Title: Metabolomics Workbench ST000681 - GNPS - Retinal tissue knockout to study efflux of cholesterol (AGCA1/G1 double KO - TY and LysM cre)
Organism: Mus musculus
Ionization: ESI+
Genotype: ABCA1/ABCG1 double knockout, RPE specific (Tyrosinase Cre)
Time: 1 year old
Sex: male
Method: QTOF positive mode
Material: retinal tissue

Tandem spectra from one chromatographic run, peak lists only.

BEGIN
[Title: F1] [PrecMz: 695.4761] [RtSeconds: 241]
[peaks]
219.173, 100
695.475, 66
580.536, 42
678.444, 30
593.386, 12
570.435, 12
303.290, 11
177.090, 10
409.325, 10
468.324, 6
242.115, 6
622.397, 5
440.343, 5
570.370, 5
593.419, 4
570.401, 4
360.322, 4
468.395, 4
593.269, 3
END

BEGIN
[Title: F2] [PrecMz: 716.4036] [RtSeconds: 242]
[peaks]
716.401, 100
695.470, 87
580.537, 87
678.454, 76
219.172, 54
713.474, 38
391.283, 24
593.389, 23
570.445, 23
713.508, 22
695.545, 19
326.340, 18
149.023, 17
713.599, 15
472.192, 14
695.361, 14
528.272, 11
713.553, 11
695.338, 10
593.460, 9
699.533, 8
699.387, 8
468.379, 8
303.296, 8
163.109, 8
409.324, 8
622.405, 7
177.092, 7
622.373, 7
695.400, 6
593.354, 6
713.363, 6
695.523, 5
713.317, 5
119.085, 5
472.226, 5
END

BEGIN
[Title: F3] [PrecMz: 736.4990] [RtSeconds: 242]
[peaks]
716.404, 100
736.496, 79
695.469, 77
580.533, 46
391.283, 36
678.452, 29
219.174, 25
716.526, 23
713.505, 22
695.363, 19
699.397, 19
326.337, 18
713.462, 15
59.062, 12
716.559, 12
593.451, 11
472.206, 10
695.564, 10
413.267, 10
570.461, 9
716.506, 9
696.479, 9
149.022, 8
716.587, 8
593.234, 7
177.090, 7
423.392, 7
184.068, 6
695.408, 6
695.327, 5
716.616, 5
699.355, 5
699.507, 5
570.377, 4
468.395, 4
570.435, 4
END

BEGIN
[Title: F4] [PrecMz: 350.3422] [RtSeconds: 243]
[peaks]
326.342, 100
350.341, 28
256.262, 11
309.228, 8
END

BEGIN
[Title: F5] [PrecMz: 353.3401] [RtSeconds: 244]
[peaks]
326.342, 100
350.342, 77
309.226, 10
256.265, 10
353.335, 8
350.247, 5
74.097, 3
333.298, 3
END

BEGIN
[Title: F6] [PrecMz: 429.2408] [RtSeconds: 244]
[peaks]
429.239, 100
326.340, 71
350.341, 56
59.063, 20
353.339, 11
353.267, 9
309.228, 6
256.264, 6
353.244, 4
326.303, 3
353.144, 3
353.303, 2
350.177, 2
159.079, 2
321.320, 2
END

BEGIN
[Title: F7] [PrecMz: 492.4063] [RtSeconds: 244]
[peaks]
102.128, 100
429.241, 91
492.410, 32
326.343, 31
350.342, 29
475.309, 10
429.371, 8
363.174, 7
429.318, 7
307.110, 6
475.286, 5
419.247, 4
429.410, 4
353.339, 4
149.024, 3
353.272, 3
END

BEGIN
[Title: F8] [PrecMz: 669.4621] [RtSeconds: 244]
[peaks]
429.239, 100
492.411, 54
326.341, 33
475.303, 28
350.342, 27
219.173, 25
363.174, 23
59.063, 18
419.236, 16
492.348, 14
492.311, 8
429.324, 8
391.301, 7
429.367, 7
307.110, 6
353.352, 5
279.098, 5
149.024, 5
336.335, 4
652.359, 3
429.380, 3
596.368, 3
353.280, 3
END

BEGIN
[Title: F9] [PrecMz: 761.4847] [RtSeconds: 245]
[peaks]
761.483, 100
219.175, 79
744.459, 10
179.107, 4
688.395, 3
END

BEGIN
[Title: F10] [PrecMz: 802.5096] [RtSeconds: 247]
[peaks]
802.512, 100
782.413, 40
800.498, 18
766.441, 12
59.063, 7
392.287, 3
393.291, 2
391.284, 2
END

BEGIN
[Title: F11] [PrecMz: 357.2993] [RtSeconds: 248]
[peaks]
340.356, 100
143.070, 88
340.324, 78
340.341, 49
256.152, 36
325.262, 27
297.293, 21
59.065, 21
55.058, 18
316.201, 18
88.112, 16
339.338, 14
135.116, 12
132.137, 11
129.054, 11
203.130, 11
101.057, 10
340.265, 9
340.202, 9
147.066, 9
322.320, 9
139.078, 9
273.215, 8
143.129, 6
57.073, 6
56.059, 6
111.039, 5
102.137, 5
311.171, 4
59.071, 4
END

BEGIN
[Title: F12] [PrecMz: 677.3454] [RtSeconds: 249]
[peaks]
677.350, 100
369.338, 18
386.346, 17
59.063, 14
355.321, 12
337.308, 7
357.188, 6
386.397, 6
319.302, 5
579.539, 4
357.307, 4
386.243, 4
351.364, 4
386.285, 3
368.338, 2
351.323, 2
369.280, 2
357.146, 2
340.355, 2
386.192, 2
301.293, 2
369.137, 2
357.233, 2
548.411, 2
327.078, 1
291.313, 1
340.294, 1
357.282, 1
221.192, 1
399.336, 1
351.218, 1
343.298, 1
304.272, 1
369.111, 1
617.180, 1
660.392, 1
END

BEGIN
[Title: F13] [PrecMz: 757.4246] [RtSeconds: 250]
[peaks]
745.489, 100
219.175, 64
757.428, 20
728.466, 14
END

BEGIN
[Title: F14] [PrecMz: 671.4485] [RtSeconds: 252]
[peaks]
619.295, 100
589.285, 12
636.323, 11
393.297, 7
371.317, 4
563.234, 3
END

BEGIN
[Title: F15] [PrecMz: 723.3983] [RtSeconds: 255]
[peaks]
723.395, 100
642.464, 26
625.412, 12
59.063, 11
491.333, 11
324.326, 10
642.278, 9
357.263, 8
473.327, 6
219.172, 3
211.204, 2
467.374, 1
369.222, 1
706.474, 1
324.233, 1
413.273, 1
453.353, 1
608.561, 1
END

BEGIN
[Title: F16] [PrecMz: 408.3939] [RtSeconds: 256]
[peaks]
149.024, 100
326.344, 46
391.285, 32
350.342, 31
167.034, 14
279.163, 8
309.230, 4
71.087, 3
END

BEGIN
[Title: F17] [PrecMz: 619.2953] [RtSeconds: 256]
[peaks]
149.024, 100
391.287, 53
619.298, 49
326.343, 45
350.341, 27
167.033, 14
279.161, 11
589.269, 5
309.226, 4
284.296, 3
END

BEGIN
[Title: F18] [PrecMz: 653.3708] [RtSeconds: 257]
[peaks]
647.510, 100
184.074, 50
619.295, 39
391.282, 10
326.344, 10
447.162, 8
350.343, 7
647.440, 5
619.415, 5
647.395, 5
589.299, 4
END

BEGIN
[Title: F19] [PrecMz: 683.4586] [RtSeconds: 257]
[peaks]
653.342, 100
647.513, 57
619.295, 26
683.465, 19
447.170, 12
184.074, 11
653.549, 8
391.282, 5
353.192, 4
666.350, 4
391.101, 4
119.087, 4
133.067, 4
647.446, 4
401.210, 3
619.428, 3
END

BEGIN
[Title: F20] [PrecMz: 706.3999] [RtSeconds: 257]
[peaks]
653.336, 100
647.514, 77
683.466, 41
619.293, 15
683.421, 14
706.398, 13
447.161, 10
666.362, 8
532.269, 8
666.335, 8
683.358, 7
647.461, 6
619.321, 6
683.581, 6
391.281, 5
653.556, 5
184.079, 5
642.282, 5
88.113, 4
619.410, 4
653.434, 4
383.195, 4
589.299, 3
405.364, 3
353.201, 3
647.422, 3
666.482, 3
326.340, 3
350.338, 3
642.249, 3
END

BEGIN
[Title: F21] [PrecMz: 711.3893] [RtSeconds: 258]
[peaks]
711.390, 100
653.339, 78
647.512, 48
683.485, 23
706.377, 20
683.425, 18
59.063, 17
619.295, 14
706.493, 14
683.454, 13
706.538, 13
706.430, 12
683.539, 12
666.362, 12
653.385, 10
447.168, 10
647.452, 8
653.416, 7
706.401, 7
413.277, 7
683.590, 7
706.459, 6
642.264, 6
706.595, 6
619.272, 5
619.451, 5
666.402, 5
689.432, 5
653.274, 5
428.299, 5
653.527, 4
353.184, 4
653.494, 4
447.198, 4
565.438, 4
653.585, 4
END

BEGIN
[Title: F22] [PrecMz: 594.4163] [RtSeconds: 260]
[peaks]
577.384, 100
594.423, 99
119.085, 91
457.346, 19
416.314, 17
419.315, 15
443.314, 14
457.311, 11
343.230, 11
419.345, 10
419.249, 8
405.303, 8
416.279, 7
287.164, 7
397.296, 6
457.274, 6
133.064, 6
400.384, 5
399.342, 5
404.305, 4
149.024, 4
439.285, 3
390.342, 3
400.366, 3
193.124, 3
440.373, 3
405.337, 3
END

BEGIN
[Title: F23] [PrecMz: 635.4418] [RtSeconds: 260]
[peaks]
635.438, 100
577.388, 90
594.453, 56
594.411, 51
59.063, 16
457.347, 12
443.316, 11
419.331, 5
457.290, 5
416.305, 4
457.418, 4
594.553, 4
419.302, 4
405.299, 3
307.228, 3
457.317, 3
419.362, 3
316.189, 3
END

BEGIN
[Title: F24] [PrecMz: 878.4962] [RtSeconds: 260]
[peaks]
878.498, 100
693.486, 85
635.442, 46
594.442, 24
577.388, 21
END

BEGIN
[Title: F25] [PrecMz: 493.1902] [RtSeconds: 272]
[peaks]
417.160, 100
493.189, 39
473.221, 36
361.097, 12
147.021, 10
165.032, 10
223.051, 9
147.117, 6
305.034, 6
229.003, 5
241.061, 4
361.195, 4
210.993, 4
159.080, 3
END

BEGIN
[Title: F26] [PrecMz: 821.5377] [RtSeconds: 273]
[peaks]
679.364, 100
621.306, 27
821.534, 16
786.504, 12
350.174, 7
568.335, 5
638.346, 4
711.387, 4
219.173, 3
END

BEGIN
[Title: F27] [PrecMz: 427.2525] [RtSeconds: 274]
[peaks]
427.257, 100
229.004, 21
214.994, 15
59.062, 11
233.000, 10
88.115, 10
295.088, 10
213.007, 10
410.276, 8
197.003, 7
62.986, 6
164.991, 5
347.148, 5
281.080, 4
247.015, 4
198.991, 4
195.000, 3
279.095, 3
265.078, 3
178.999, 1
149.025, 1
END

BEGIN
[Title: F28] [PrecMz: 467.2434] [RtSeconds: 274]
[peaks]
467.245, 100
427.248, 55
228.998, 12
214.985, 7
213.011, 6
427.333, 6
247.010, 5
232.995, 5
427.388, 4
281.074, 3
265.078, 3
197.014, 3
297.058, 3
217.004, 2
214.999, 2
198.989, 2
295.085, 2
279.097, 2
END

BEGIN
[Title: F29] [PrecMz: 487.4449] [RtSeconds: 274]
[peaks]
467.243, 100
427.252, 41
59.063, 19
247.013, 9
427.292, 8
214.984, 6
228.995, 5
467.280, 5
467.369, 5
297.064, 5
213.011, 4
467.330, 4
467.356, 3
END

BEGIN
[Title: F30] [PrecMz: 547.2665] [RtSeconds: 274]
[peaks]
467.244, 100
427.251, 39
547.269, 25
487.445, 10
59.063, 9
467.339, 6
247.014, 5
210.185, 5
487.281, 4
487.364, 4
467.415, 3
467.368, 3
467.447, 3
487.338, 3
297.067, 3
END

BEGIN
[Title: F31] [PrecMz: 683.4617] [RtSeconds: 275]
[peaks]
643.293, 100
683.460, 41
626.412, 10
605.315, 7
623.318, 6
643.438, 4
59.063, 3
END

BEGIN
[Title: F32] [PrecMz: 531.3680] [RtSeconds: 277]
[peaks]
417.158, 100
473.316, 36
361.195, 29
335.178, 16
361.099, 15
417.259, 12
279.116, 9
305.132, 8
271.207, 7
305.041, 6
223.050, 5
531.364, 5
249.069, 4
215.144, 4
417.239, 3
END

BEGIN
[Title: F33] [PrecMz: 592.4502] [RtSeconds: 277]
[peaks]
592.449, 100
417.159, 42
473.317, 16
361.196, 10
417.252, 7
335.179, 6
361.106, 5
531.383, 4
279.115, 4
560.432, 4
297.126, 3
305.130, 3
305.036, 2
418.297, 2
215.141, 2
490.346, 2
477.393, 2
223.057, 2
271.200, 2
560.350, 1
END

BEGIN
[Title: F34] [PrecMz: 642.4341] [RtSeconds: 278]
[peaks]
509.186, 100
453.124, 69
621.312, 65
223.052, 47
625.323, 45
279.115, 33
397.060, 22
433.155, 22
271.207, 15
565.245, 15
241.063, 10
335.177, 9
297.126, 9
215.143, 9
377.092, 6
625.405, 5
569.261, 5
321.029, 5
513.197, 4
244.997, 4
243.175, 3
205.041, 3
175.015, 3
159.080, 3
213.164, 3
END

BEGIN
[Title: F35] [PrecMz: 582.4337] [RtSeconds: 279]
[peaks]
565.249, 100
509.187, 83
453.124, 28
223.053, 24
279.116, 14
431.338, 9
413.327, 7
397.064, 7
565.410, 6
335.180, 6
271.207, 5
241.064, 4
297.127, 3
END

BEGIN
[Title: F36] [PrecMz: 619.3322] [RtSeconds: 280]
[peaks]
565.246, 100
509.183, 85
453.124, 22
431.337, 14
413.325, 13
223.055, 9
279.117, 9
565.413, 8
335.177, 6
397.057, 4
271.207, 4
582.276, 3
END

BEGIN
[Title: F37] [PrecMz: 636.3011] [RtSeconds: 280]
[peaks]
565.247, 100
509.184, 70
453.121, 19
413.331, 12
431.344, 7
565.414, 7
223.048, 7
279.120, 4
397.053, 4
431.324, 3
END

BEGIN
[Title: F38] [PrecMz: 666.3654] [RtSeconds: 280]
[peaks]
659.266, 100
666.367, 69
565.250, 44
509.184, 33
621.314, 30
453.124, 9
565.420, 5
431.336, 4
279.118, 4
223.050, 3
413.327, 3
END

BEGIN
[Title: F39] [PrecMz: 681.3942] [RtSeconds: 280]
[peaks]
621.312, 100
509.186, 42
565.249, 40
335.179, 12
453.124, 11
279.116, 7
271.208, 6
622.321, 5
223.053, 4
666.372, 4
659.269, 4
END

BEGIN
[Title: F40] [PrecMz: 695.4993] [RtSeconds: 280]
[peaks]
695.503, 100
509.188, 83
621.313, 62
565.251, 35
453.126, 28
279.116, 14
223.054, 12
335.179, 11
271.207, 8
580.537, 5
397.063, 5
681.373, 3
622.316, 3
215.146, 3
END
